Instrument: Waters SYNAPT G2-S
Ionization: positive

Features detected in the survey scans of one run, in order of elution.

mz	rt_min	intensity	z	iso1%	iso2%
283.051	12.48	5.9e2	-	-	-
115.407	12.48	5.8e2	-	-	-
283.137	12.48	5.7e2	-	-	-
115.540	12.48	5.2e2	-	-	-
115.650	12.48	5.2e2	-	-	-
115.614	12.48	4.9e2	-	-	-
115.742	12.50	1.3e3	-	-	-
115.404	12.50	1.3e3	-	-	-
115.678	12.50	1.3e3	-	-	-
182.752	12.50	1.1e3	-	-	-
115.804	12.50	1.1e3	-	-	-
115.363	12.50	1.1e3	-	-	-
115.320	12.50	9.7e2	-	-	-
115.698	12.50	9.4e2	-	-	-
115.602	12.50	9.4e2	-	-	-
115.772	12.50	9.0e2	-	-	-
115.287	12.50	8.4e2	-	-	-
182.021	12.50	8.0e2	-	-	-
182.551	12.50	7.9e2	3	54	-
182.041	12.50	7.5e2	-	-	-
115.419	12.50	6.4e2	-	-	-
283.967	12.50	6.1e2	-	-	-
182.586	12.50	6.1e2	-	-	-
182.512	12.50	6.0e2	-	-	-
182.916	12.50	5.9e2	-	-	-
115.502	12.50	5.9e2	-	-	-
182.872	12.50	5.2e2	-	-	-
182.401	12.50	4.6e2	-	-	-
115.470	12.50	4.3e2	-	-	-
182.347	12.50	4.0e2	-	-	-
181.923	12.50	3.9e2	-	-	-
115.830	12.51	1.5e3	-	-	-
115.671	12.51	1.3e3	-	-	-
182.801	12.51	1.2e3	-	-	-
182.657	12.51	1.2e3	3	57	-
182.190	12.51	1.0e3	-	-	-
115.663	12.51	9.9e2	-	-	-
182.705	12.51	9.4e2	-	-	-
115.396	12.51	9.2e2	-	-	-
115.434	12.51	8.9e2	-	-	-
182.787	12.51	8.7e2	-	-	-
115.871	12.51	7.6e2	-	-	-
115.610	12.51	7.3e2	-	-	-
182.244	12.51	7.1e2	-	-	-
115.681	12.51	6.5e2	-	-	-
182.597	12.51	6.4e2	-	-	-
182.975	12.51	5.3e2	-	-	-
115.455	12.51	4.8e2	-	-	-
181.979	12.51	4.8e2	-	-	-
283.818	12.51	4.7e2	-	-	-
115.906	12.51	4.6e2	-	-	-
182.476	12.51	4.1e2	-	-	-
283.742	12.51	4.0e2	-	-	-
117.899	12.51	4.0e2	-	-	-
115.264	12.53	1.2e3	-	-	-
182.091	12.53	1.2e3	-	-	-
182.682	12.53	9.9e2	-	-	-
115.791	12.53	9.9e2	-	-	-
115.735	12.53	9.8e2	-	-	-
114.142	12.53	9.3e2	-	-	-
182.626	12.53	8.4e2	-	-	-
115.846	12.53	8.0e2	-	-	-
182.564	12.53	7.9e2	-	-	-
115.702	12.53	7.8e2	-	-	-
182.519	12.53	7.7e2	-	-	-
182.772	12.53	7.6e2	-	-	-
182.810	12.53	7.1e2	-	-	-
115.357	12.53	6.5e2	-	-	-
180.624	12.53	6.3e2	-	-	-
115.225	12.53	5.9e2	-	-	-
182.146	12.53	5.3e2	-	-	-
115.547	12.53	4.6e2	-	-	-
114.102	12.53	4.5e2	-	-	-
182.724	12.55	1.5e3	-	-	-
115.767	12.55	1.4e3	-	-	-
115.798	12.55	9.4e2	-	-	-
115.864	12.55	9.4e2	-	-	-
182.758	12.55	9.1e2	-	-	-
182.547	12.55	8.1e2	-	-	-
115.280	12.55	7.9e2	-	-	-
182.557	12.55	7.7e2	-	-	-
115.882	12.55	7.4e2	-	-	-
115.629	12.55	7.2e2	-	-	-
182.205	12.55	6.5e2	-	-	-
182.649	12.55	6.4e2	-	-	-
182.079	12.55	5.9e2	-	-	-
180.353	12.57	8.7e2	-	-	-
182.889	12.57	7.9e2	-	-	-
182.673	12.57	7.7e2	-	-	-
114.015	12.57	7.6e2	-	-	-
182.106	12.57	6.7e2	-	-	-
182.222	12.57	6.1e2	-	-	-
114.111	12.57	5.5e2	-	-	-
181.994	12.57	5.0e2	-	-	-
114.251	12.57	4.1e2	-	-	-
283.777	12.57	4.0e2	-	-	-
115.709	12.58	8.6e2	-	-	-
180.319	12.58	6.5e2	-	-	-
114.214	12.58	6.3e2	-	-	-
180.584	12.58	6.1e2	-	-	-
